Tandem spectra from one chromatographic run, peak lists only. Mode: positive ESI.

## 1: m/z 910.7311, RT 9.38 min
97.1003(67)  145.0814(51)  200.8648(64)  217.0213(59)  227.1999(236)  255.2338(614)  256.2388(69)  279.2386(57)  283.2636(673)  284.2618(249)  285.0022(54)  311.2947(219)  312.0676(54)  582.4230(54)  760.5291(54)  893.6863(82)  894.6922(77)  910.7179(1000).

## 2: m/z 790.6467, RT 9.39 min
115.0758(66)  177.1118(79)  227.1995(1000)  228.2011(161)  291.2590(75)  309.2788(780)  310.2800(223)  311.2928(177)  531.3441(72)  536.7748(69)  537.4890(69)  635.4198(69)  721.4370(92)  774.6262(79)  777.5876(75)  788.5875(92)  789.1005(85)  790.6418(849).

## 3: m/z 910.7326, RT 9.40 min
109.1019(129)  227.2005(671)  228.2030(136)  249.2622(68)  255.2321(671)  256.2347(146)  257.2362(88)  283.2625(1000)  284.2630(271)  285.2630(75)  311.2950(617)  312.3003(122)  351.1773(81)  360.2778(78)  403.3073(71)  893.6913(132)  894.7107(95)  895.7112(136).

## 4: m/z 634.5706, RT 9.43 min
213.2219(44)  227.1997(1000)  228.1994(174)  255.2321(834)  256.2350(119)  281.2552(58)  284.2607(75)  312.2850(69)  315.2498(44)  430.9098(52)  437.8745(69)  467.1202(75)  548.7332(61)  549.4180(61)  617.5386(122)  619.6315(52)  629.1001(69)  634.5624(727).

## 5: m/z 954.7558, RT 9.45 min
171.1361(52)  199.1692(55)  227.2005(222)  228.2102(42)  253.2197(53)  255.2311(334)  283.2643(134)  284.2681(50)  309.2829(41)  311.2952(257)  312.3020(46)  371.2976(32)  427.7704(32)  937.7157(76)  938.7089(53)  939.7158(32)  952.7371(75)  954.7416(1000).

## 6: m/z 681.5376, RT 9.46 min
145.0883(58)  227.1976(157)  228.2039(56)  229.2072(62)  237.0785(49)  255.2292(108)  256.2354(49)  284.2632(170)  337.1005(69)  354.7137(49)  362.8969(54)  365.1373(80)  429.2314(45)  439.2083(54)  668.4883(49)  678.5731(54)  679.4251(47)  681.5302(1000).

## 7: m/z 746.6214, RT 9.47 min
95.0850(65)  113.0583(72)  166.1192(86)  227.2001(1000)  228.2051(188)  229.2079(65)  309.2782(425)  310.2786(151)  311.3004(68)  365.1305(45)  474.1415(65)  541.4267(96)  639.1273(82)  645.0922(68)  696.5554(68)  744.0245(55)  744.5397(65)  746.6136(743).

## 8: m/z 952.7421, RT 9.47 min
95.0850(85)  109.0962(63)  171.1401(118)  172.1379(72)  199.1682(212)  200.1715(61)  227.2004(1000)  228.2032(251)  255.2312(132)  283.2627(433)  284.2662(121)  310.2818(83)  311.2958(460)  312.2976(72)  514.9186(61)  729.6234(66)  937.7076(72)  952.7321(416).

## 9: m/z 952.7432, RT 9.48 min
171.1373(293)  199.1707(145)  227.2003(1000)  228.2026(185)  236.1735(65)  255.2325(426)  256.2309(88)  283.2629(327)  284.2654(82)  311.2946(389)  312.2985(94)  355.2797(57)  415.3536(57)  805.0741(60)  937.7137(122)  938.7055(57)  939.7248(159)  948.6854(62).

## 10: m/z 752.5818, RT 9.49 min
223.0726(85)  243.9450(115)  269.2495(106)  309.2813(85)  310.2711(85)  311.2775(166)  312.2889(85)  321.1872(102)  361.8414(98)  371.2279(94)  389.1790(85)  411.2592(89)  443.2753(85)  469.3087(85)  591.9226(94)  749.6066(106)  750.6438(132)  752.5717(1000).

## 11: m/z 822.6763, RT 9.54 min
227.2008(734)  255.2308(844)  256.2387(207)  283.2629(760)  284.2657(553)  299.7238(102)  311.2957(567)  312.2971(164)  318.8505(91)  345.2609(131)  349.9857(98)  451.5513(95)  468.8408(91)  558.9001(102)  699.5713(142)  735.3817(105)  806.6330(120)  822.6682(1000).

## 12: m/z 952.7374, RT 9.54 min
127.1114(59)  133.0840(46)  140.1148(44)  171.1377(287)  172.1449(50)  181.1588(46)  199.1688(118)  227.2018(855)  228.2043(208)  255.2301(140)  256.2303(39)  283.2578(145)  310.2822(42)  311.2957(235)  312.3004(68)  908.6827(50)  950.6306(44)  952.7319(1000).

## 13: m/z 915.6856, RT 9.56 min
190.1159(21)  227.1990(51)  228.2005(38)  255.2344(58)  256.2342(36)  283.2674(31)  309.2767(28)  311.2931(45)  312.2944(39)  659.4270(21)  894.7031(41)  896.6857(27)  910.7038(21)  911.7140(128)  912.7183(114)  913.6634(47)  913.7274(54)  915.6746(1000).

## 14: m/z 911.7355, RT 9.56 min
107.0859(73)  133.0838(78)  171.1405(82)  177.1113(73)  227.2014(845)  228.2025(197)  255.2315(741)  256.2329(222)  257.2374(80)  283.2621(1000)  284.2648(195)  299.7302(71)  309.2774(98)  311.2943(790)  312.2994(177)  893.6860(153)  894.6879(124)  908.7136(102).

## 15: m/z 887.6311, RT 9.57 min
181.0463(400)  195.1173(520)  242.1874(460)  255.2333(560)  309.2754(941)  310.2809(440)  324.1941(460)  337.1142(420)  398.2994(420)  834.9617(460)  872.4153(500)  875.6765(440)  883.9749(460)  884.0997(680)  884.6215(1000)  884.7079(780)  885.1297(540)  885.2402(480).

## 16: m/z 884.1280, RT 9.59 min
133.0856(611)  227.2005(222)  255.2295(306)  265.2516(236)  283.2602(1000)  284.2739(194)  309.2798(306)  310.2784(208)  311.2949(375)  416.3466(264)  562.4963(264)  655.4246(333)  717.5947(264)  720.4266(306)  880.2430(528)  880.7100(181)  881.6435(736)  882.1326(403).

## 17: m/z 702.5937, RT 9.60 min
96.0822(82)  109.1129(79)  129.0531(72)  227.1985(298)  228.2011(178)  265.2584(75)  284.2641(130)  289.2535(89)  309.2780(863)  310.2776(226)  311.2906(188)  337.1182(79)  369.7888(75)  403.3138(72)  485.2983(72)  684.5141(75)  700.5159(89)  702.5874(1000).

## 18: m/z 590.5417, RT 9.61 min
199.1605(37)  200.1212(37)  227.2009(1000)  228.2030(104)  233.9512(41)  253.0995(44)  255.2309(729)  256.2340(144)  311.2948(48)  359.2702(78)  363.3082(65)  373.7251(50)  377.2886(57)  573.5077(98)  574.0889(52)  575.5189(44)  584.7368(41)  590.5335(413).

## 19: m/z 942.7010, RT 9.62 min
133.0862(95)  222.1381(113)  228.2090(122)  255.2361(91)  301.2088(95)  308.2680(100)  309.2725(100)  310.2815(81)  377.2270(86)  605.8759(86)  660.4221(86)  864.5699(95)  871.6168(109)  876.9133(91)  920.7197(86)  938.7370(208)  939.7316(136)  942.6970(1000).

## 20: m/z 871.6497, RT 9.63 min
227.2014(62)  228.2057(31)  255.2292(43)  256.2374(32)  257.2291(10)  283.2635(73)  284.2652(19)  311.2958(22)  312.2978(18)  615.4167(10)  616.4025(9)  671.4678(22)  850.6675(10)  851.6637(10)  867.6990(63)  868.6966(50)  869.6996(28)  871.6481(1000).

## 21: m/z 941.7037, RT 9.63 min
255.2343(1000)  256.2330(803)  309.2764(822)  310.2862(714)  311.2961(321)  516.4000(393)  713.5013(446)  713.5969(339)  726.9683(339)  849.6353(357)  860.5534(411)  865.0676(428)  871.6417(286)  920.6873(250)  937.7232(875)  938.7295(500)  938.9440(339)  939.7285(500).

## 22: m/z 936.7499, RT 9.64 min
96.0881(86)  109.1025(172)  121.1029(100)  134.0882(95)  147.1118(86)  151.0931(86)  153.0938(109)  179.1761(109)  255.2320(1000)  256.2334(231)  257.2482(100)  309.2785(701)  310.2825(127)  311.2962(131)  784.0032(100)  919.7049(158)  920.7071(149)  932.2607(104).

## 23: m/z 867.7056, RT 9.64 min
109.1013(49)  117.0913(42)  127.1203(57)  227.2005(791)  228.2056(117)  255.2319(781)  256.2361(200)  283.2628(796)  284.2657(276)  285.2731(94)  309.2744(45)  311.2939(1000)  312.2961(206)  643.4582(49)  849.6648(323)  850.6693(146)  865.0876(47)  867.6979(899).

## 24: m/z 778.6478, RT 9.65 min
149.0402(85)  227.2020(332)  255.1919(88)  255.2307(1000)  256.2325(319)  283.2630(805)  284.2668(182)  311.2951(583)  312.2971(169)  389.2866(104)  401.3174(88)  417.3229(150)  473.3811(117)  761.6126(231)  762.6212(241)  764.6119(91)  776.5773(88)  778.6400(453).

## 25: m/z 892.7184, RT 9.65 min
135.8924(72)  145.0822(64)  165.1627(54)  227.2003(191)  255.2313(972)  256.2342(186)  283.2681(88)  309.2778(1000)  310.2862(237)  311.2908(93)  461.3510(80)  827.6221(75)  828.6216(101)  875.6796(119)  876.6933(134)  889.6293(124)  890.6534(98)  892.7096(814).

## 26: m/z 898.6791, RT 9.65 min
232.1337(46)  256.2357(78)  283.2585(105)  309.2855(44)  310.2791(76)  311.2942(80)  312.3000(44)  389.3168(44)  535.4630(46)  615.4120(137)  626.4460(44)  641.4028(46)  669.4464(57)  669.4843(55)  894.7119(97)  895.7247(105)  896.7397(67)  898.6666(1000).

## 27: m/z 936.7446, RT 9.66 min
179.1391(81)  227.2024(89)  255.2333(919)  256.2320(217)  257.2403(81)  266.2634(85)  293.0975(94)  309.2776(1000)  310.2838(149)  311.2843(89)  620.4047(89)  681.6518(89)  736.0028(81)  884.4319(85)  919.6780(153)  920.7149(106)  933.6426(85)  936.7355(770).

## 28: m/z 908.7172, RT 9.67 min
171.1385(347)  172.1414(73)  199.1696(161)  200.1741(87)  227.2005(1000)  227.2479(37)  228.2024(186)  239.1466(40)  249.2118(38)  255.2325(203)  256.2313(41)  283.2613(72)  311.2945(110)  716.4948(43)  860.9856(40)  891.6860(38)  893.6937(78)  906.9252(45).

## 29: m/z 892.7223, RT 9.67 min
108.0833(56)  111.1158(58)  150.1343(53)  190.1218(69)  227.2017(132)  231.2045(72)  241.1955(65)  255.2323(1000)  256.2359(178)  283.2673(95)  309.2789(845)  310.2825(155)  322.2857(56)  387.2989(69)  615.3976(67)  875.6743(62)  876.6870(123)  892.7110(831).

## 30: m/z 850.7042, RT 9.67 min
102.0578(109)  117.0892(158)  133.0879(136)  227.2055(484)  255.2314(630)  256.2336(266)  308.1148(136)  309.2784(707)  310.2787(114)  311.2921(239)  312.2944(109)  377.8418(109)  390.3135(130)  414.8272(109)  831.6725(147)  848.6790(745)  848.7426(174)  850.6992(1000).

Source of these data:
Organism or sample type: Homo sapiens
Instrument: maXis
Study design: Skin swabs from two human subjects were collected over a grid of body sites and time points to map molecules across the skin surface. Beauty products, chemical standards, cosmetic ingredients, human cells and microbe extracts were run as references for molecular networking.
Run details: material: skin swab
Project: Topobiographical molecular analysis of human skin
